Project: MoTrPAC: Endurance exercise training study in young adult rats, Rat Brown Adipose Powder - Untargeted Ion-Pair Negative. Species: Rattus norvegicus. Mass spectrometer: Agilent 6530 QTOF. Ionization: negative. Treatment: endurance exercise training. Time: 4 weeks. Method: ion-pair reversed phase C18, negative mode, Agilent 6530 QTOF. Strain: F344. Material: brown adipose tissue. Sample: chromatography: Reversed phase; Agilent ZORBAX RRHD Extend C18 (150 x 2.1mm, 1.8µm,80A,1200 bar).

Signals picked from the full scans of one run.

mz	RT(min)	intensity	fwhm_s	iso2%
200.956	7.82	6.6e3	7	-
445.950	7.82	5.0e3	5	-
250.994	7.82	4.7e3	7	-
348.964	7.82	3.5e3	7	-
279.916	7.82	2.7e3	7	-
253.969	7.83	8.6e3	7	-
552.952	7.83	3.0e3	6	-
268.917	7.85	5.3e3	8	-
685.010	7.87	6.2e3	6	-
706.991	7.87	3.3e3	7	-
593.970	7.87	3.3e3	6	-
612.982	7.87	2.5e3	5	-
536.992	7.87	2.3e3	6	-
427.014	7.88	1.0e4	7	-
511.037	7.88	1.0e4	6	-
1163.079	7.88	9.1e3	5	23
861.026	7.88	8.4e3	6	13
583.059	7.88	7.5e3	7	-
1185.061	7.88	7.1e3	5	-
78.960	7.88	5.9e3	13	-
302.004	7.88	4.8e3	7	-
599.986	7.88	4.2e3	7	-
481.018	7.88	4.1e3	7	-
483.991	7.88	3.0e3	7	-
442.986	7.88	2.8e3	8	-
855.008	7.88	2.7e3	6	-
946.006	7.88	2.6e3	7	-
605.040	7.88	2.4e3	7	-
876.992	7.88	2.4e3	6	-
423.970	7.90	9.6e3	7	-
429.988	7.90	7.7e3	7	-
1009.048	7.90	7.5e3	6	23
438.970	7.90	6.7e3	6	-
449.058	7.90	6.7e3	5	-
503.000	7.90	6.6e3	7	-
748.006	7.90	5.8e3	6	-
1031.030	7.90	4.8e3	6	-
280.023	7.90	4.6e3	6	-
691.029	7.90	4.6e3	6	-
767.022	7.90	4.0e3	6	-
553.047	7.90	3.3e3	6	-
745.031	7.90	3.1e3	6	-
520.974	7.90	2.9e3	6	-
211.002	7.90	2.7e3	8	-
1094.025	7.90	2.5e3	6	-
754.024	7.92	1.1e4	7	-
386.025	7.92	8.9e3	7	-
486.967	7.92	7.1e3	7	-
1100.043	7.92	3.7e3	5	-
509.017	7.92	3.3e3	8	-
505.975	7.92	3.1e3	7	-
441.947	7.92	3.0e3	6	-
524.981	7.92	2.7e3	8	-
440.967	7.92	2.6e3	7	-
769.989	7.92	2.5e3	6	-
789.003	7.92	2.4e3	6	-
504.940	7.92	2.2e3	7	-
492.984	7.93	7.3e3	7	-
527.959	7.93	3.2e3	5	-
832.985	7.93	2.7e3	7	-
789.073	7.93	2.3e3	5	-
523.947	7.93	2.3e3	6	-
511.993	7.93	2.3e3	7	-
979.948	8.00	7.6e3	6	-
1034.061	8.00	5.2e3	5	-
780.120	8.00	4.4e3	5	-
801.990	8.00	4.0e3	6	-
1056.041	8.00	4.0e3	5	-
298.986	8.00	3.3e3	6	-
141.007	8.00	2.3e3	6	-
434.041	8.02	8.7e3	6	-
1102.030	8.02	8.3e3	6	19
368.996	8.02	7.5e3	6	-
446.934	8.02	7.5e3	6	-
1065.042	8.02	7.3e3	6	-
782.063	8.02	6.4e3	5	-
517.001	8.02	6.3e3	6	-
1087.022	8.02	3.5e3	6	-
832.967	8.02	2.8e3	6	-
795.973	8.02	2.5e3	6	-
1049.071	8.02	2.3e3	6	-
1117.039	8.03	9.6e3	6	25
816.999	8.03	6.9e3	6	-
444.982	8.03	6.9e3	6	-
459.989	8.03	5.4e3	6	-
461.944	8.03	5.0e3	6	-
1065.575	8.03	3.8e3	4	-
797.073	8.03	3.1e3	6	-
1073.583	8.03	2.5e3	5	-
1069.057	8.03	2.5e3	5	-
754.008	8.03	2.4e3	5	-
376.094	8.03	2.4e3	5	-
1076.564	8.03	2.2e3	5	-
384.006	8.05	1.1e4	6	-
1110.069	8.05	8.6e3	5	-
810.983	8.05	4.8e3	6	-
1111.057	8.05	4.8e3	6	-
832.009	8.05	4.5e3	7	-
532.011	8.05	4.5e3	9	-
1132.049	8.05	4.3e3	5	-
